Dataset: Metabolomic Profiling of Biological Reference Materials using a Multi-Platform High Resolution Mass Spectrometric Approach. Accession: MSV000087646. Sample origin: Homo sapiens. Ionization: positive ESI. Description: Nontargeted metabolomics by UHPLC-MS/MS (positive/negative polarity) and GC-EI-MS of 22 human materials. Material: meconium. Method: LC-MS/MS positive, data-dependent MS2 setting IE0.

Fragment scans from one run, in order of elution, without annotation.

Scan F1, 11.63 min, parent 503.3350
81.0697 672
83.0490 543
84.0808 678
93.0699 739
95.0852 680
107.0857 788
109.1012 989
119.0857 643
121.1011 903
123.0803 740
125.0956 749
127.1115 670
133.1005 648
135.0806 558
135.1170 600
137.0954 833
145.1010 553
147.1169 650
148.0039 896
149.0963 999
151.1115 612
155.1066 601
159.1174 569
163.1118 758
173.1331 557
449.3032 608
467.3069 683
485.3284 863

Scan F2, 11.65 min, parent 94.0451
53.0390 71
71.0292 999
80.0344 466
92.0525 74

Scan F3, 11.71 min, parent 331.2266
81.0699 240
85.0283 540
86.0318 190
95.0856 214
97.0649 166
105.0700 182
107.0853 206
109.1012 180
121.1014 142
133.1009 143
135.1173 230
145.0497 218
145.1013 140
147.1167 187
159.1168 206
173.1324 140
213.1635 311
215.1791 999
229.1947 365
253.1955 236
267.2105 734
271.1077 186
271.2053 301
285.2210 731
295.2049 509
313.1167 305
313.1796 180
313.2163 991

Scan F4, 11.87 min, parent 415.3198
69.0702 61
81.0699 100
95.0857 74
97.1012 186
107.0855 77
109.1009 83
121.1012 75
133.1011 74
135.1165 65
145.1010 91
147.1167 88
151.1111 76
159.1167 140
161.1324 83
175.1477 65
213.1638 73
253.1951 396
255.2104 562
271.2054 654
273.1867 56
273.2223 154
335.2213 265
351.3041 529
369.3148 468
374.3054 134
379.3012 91
397.3111 396
415.3231 999

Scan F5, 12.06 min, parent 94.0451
71.0292 999
80.0344 426
92.0526 95

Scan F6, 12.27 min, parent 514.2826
95.0853 49
119.0851 41
121.1008 47
126.0219 371
130.0499 64
159.1166 47
208.0641 171
209.1321 52
227.1427 122
235.1484 66
244.0792 128
253.1577 140
317.2259 174
333.2223 65
335.2366 976
337.2518 50
352.1575 58
353.2462 222
355.2627 689
371.2578 92
373.2735 173
378.1728 81
426.2669 45
454.2620 73
460.2518 554
478.2621 669
496.2693 182
514.2764 999

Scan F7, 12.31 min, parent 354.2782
81.0699 359
85.0284 90
85.0646 93
93.0699 90
95.0857 133
100.0756 394
105.0697 111
107.0854 175
131.0855 95
133.1012 264
145.1012 218
147.1169 137
157.1012 128
159.1169 353
161.1325 341
163.1118 126
173.1329 184
175.1485 174
185.1324 176
199.1482 336
209.1321 173
211.1493 112
213.1637 214
227.1433 147
227.1790 104
257.1898 91
319.2419 583
337.2523 999

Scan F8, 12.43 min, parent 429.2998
57.0702 239
81.0699 525
85.0648 370
93.0699 250
95.0855 236
107.0855 265
133.1013 253
145.1012 383
147.1170 265
157.1012 457
159.1168 405
173.1328 216
183.1181 206
195.1393 228
199.1482 292
251.1795 313
253.1949 999
255.2105 277
279.2104 232
295.2060 284
307.2053 440
309.2203 322
313.2165 367
325.2162 265
375.2686 426
393.2793 594
411.2897 571
429.3035 866

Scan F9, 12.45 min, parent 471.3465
71.0492 440
81.0700 660
93.0699 387
95.0854 693
107.0854 843
109.1011 876
119.0857 449
121.1012 789
123.1169 637
127.1113 516
133.1008 635
135.1172 588
137.0958 400
143.1068 437
145.1010 423
147.1166 658
149.0963 387
155.1068 377
159.1162 628
161.1323 462
163.1117 387
165.0912 500
173.1324 383
205.1226 732
355.2613 383
435.3299 515
453.3402 999
471.3507 847

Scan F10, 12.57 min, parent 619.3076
122.0270 859
148.0428 190
227.9998 76
321.2583 83
339.2677 185
356.2941 55
357.2790 98
382.3099 999
400.3206 398
462.2675 191
521.3434 65
539.3512 48
583.2880 57

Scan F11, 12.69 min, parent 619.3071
122.0269 801
148.0426 209
227.9993 80
321.2569 62
339.2680 206
356.2931 56
357.2784 92
382.3099 999
400.3204 412
462.2668 193
521.3401 71
539.3508 71

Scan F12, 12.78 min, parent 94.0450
53.0390 46
62.0239 40
71.0292 999
80.0343 501
92.0525 76

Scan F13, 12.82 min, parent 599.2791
484.2844 53
501.3108 999
519.3215 313
599.2779 610

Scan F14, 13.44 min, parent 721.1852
72.0169 40
184.0733 479
185.0767 66
589.1431 52
630.1454 30
643.1525 58
648.1570 699
661.1648 281
703.1796 36
706.1637 42
721.1856 999

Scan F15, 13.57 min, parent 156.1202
72.9371 41
77.0417 91
93.0366 50
105.0730 999
110.0713 139
112.0392 42
113.9636 51
133.1043 388

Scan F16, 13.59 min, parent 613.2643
148.0756 999
166.0861 46
269.1281 298
271.1073 167
283.1436 87
287.1386 390
301.1542 333

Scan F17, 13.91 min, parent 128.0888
59.0313 43
62.9899 110
75.0261 57
77.0417 938
81.0002 154
93.0366 359
96.9952 52
105.0730 999
128.0891 86

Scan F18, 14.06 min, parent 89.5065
55.9347 98
72.0809 69
72.9371 459
74.9976 46
77.9987 75
87.0041 999

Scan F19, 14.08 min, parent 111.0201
87.0041 62
88.0042 726
97.0095 999
106.0148 192
109.0275 53

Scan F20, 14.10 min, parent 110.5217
70.0652 42
77.9986 63
87.0041 999
88.0042 433
96.0093 245
97.0095 490
106.0147 49

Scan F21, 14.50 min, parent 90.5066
57.9350 451
72.0807 220
74.9374 135
88.0041 999

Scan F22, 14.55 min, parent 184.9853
75.9509 63
87.0998 398
104.9651 76
119.9132 73
120.9648 999
126.0035 177
141.1391 83
143.9808 665
152.1274 75

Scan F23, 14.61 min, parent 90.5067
57.9351 519
60.8875 44
72.0810 86
74.9373 80
88.0042 999

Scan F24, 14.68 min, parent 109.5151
77.9986 41
87.0040 999
96.0093 256

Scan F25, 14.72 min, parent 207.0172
115.9640 999
133.9746 448
156.9907 63
165.9908 139
184.0015 344

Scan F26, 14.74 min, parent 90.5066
57.9350 489
72.0809 73
74.9374 69
78.9984 44
84.9455 48
88.0042 999

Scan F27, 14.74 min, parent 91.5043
52.0185 999
59.9305 579
89.0019 999

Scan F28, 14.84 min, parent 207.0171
115.9640 999
133.9746 408
156.9905 52
165.9909 122
184.0015 294

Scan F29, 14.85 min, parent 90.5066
57.9351 500
72.0807 93
74.9376 68
84.9454 61
88.0042 999

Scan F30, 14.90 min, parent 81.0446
54.0342 999
63.9314 55
79.0543 261
81.0449 732

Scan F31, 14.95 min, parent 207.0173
115.9640 999
133.9746 435
156.9904 63
165.9909 127
184.0016 332

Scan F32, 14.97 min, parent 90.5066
57.9351 537
71.0403 51
72.0808 78
74.9374 68
78.9990 82
84.9459 69
88.0042 999

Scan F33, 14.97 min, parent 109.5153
86.0064 52
87.0040 999
96.0093 238

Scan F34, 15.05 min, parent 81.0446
53.9562 131
54.0342 999
79.0542 565
81.0451 755

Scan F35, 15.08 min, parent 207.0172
115.9640 999
133.9747 433
156.9904 56
165.9909 129
184.0016 322

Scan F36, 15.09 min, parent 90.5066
57.9351 477
72.0809 149
74.9378 124
78.9988 73
88.0042 999

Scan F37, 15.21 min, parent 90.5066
55.3624 60
57.9350 525
69.1863 67
72.0810 177
85.5016 83
88.0043 999
88.5059 74

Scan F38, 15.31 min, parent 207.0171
115.9640 999
133.9745 404
156.9906 64
165.9908 121
184.0014 333

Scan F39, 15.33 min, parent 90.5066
57.9351 412
72.0808 91
74.9375 60
84.9456 55
86.8992 46
88.0042 999

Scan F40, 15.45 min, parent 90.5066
57.9351 526
72.0809 110
74.9374 107
84.9457 167
88.0042 999

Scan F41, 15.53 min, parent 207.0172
115.9640 999
133.9746 461
156.9905 62
165.9908 124
184.0016 310

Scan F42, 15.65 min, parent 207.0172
115.9640 999
133.9746 425
156.9904 57
165.9908 127
184.0015 322

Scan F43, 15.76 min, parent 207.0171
115.9640 999
133.9746 436
156.9908 50
165.9906 111
184.0015 299

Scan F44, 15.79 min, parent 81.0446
54.0342 999
79.0540 54
81.0448 400

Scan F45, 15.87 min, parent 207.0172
115.9641 999
133.9746 422
156.9907 60
165.9908 113
184.0016 332

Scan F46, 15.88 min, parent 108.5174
68.0496 325
82.0652 261
86.0064 999
95.0116 718

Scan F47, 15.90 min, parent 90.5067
51.9353 70
55.9307 78
57.9351 643
66.9554 78
72.0806 155
88.0041 999

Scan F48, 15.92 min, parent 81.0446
54.0342 999
79.0542 43
81.0449 443

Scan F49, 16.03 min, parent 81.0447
54.0342 999
81.0448 444

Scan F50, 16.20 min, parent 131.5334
78.9983 44
88.0042 680
97.0095 999
106.0148 95
109.0277 48
115.9640 200
116.9718 54

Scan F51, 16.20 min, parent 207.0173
115.9641 999
133.9747 469
156.9908 59
165.9908 125
184.0017 372
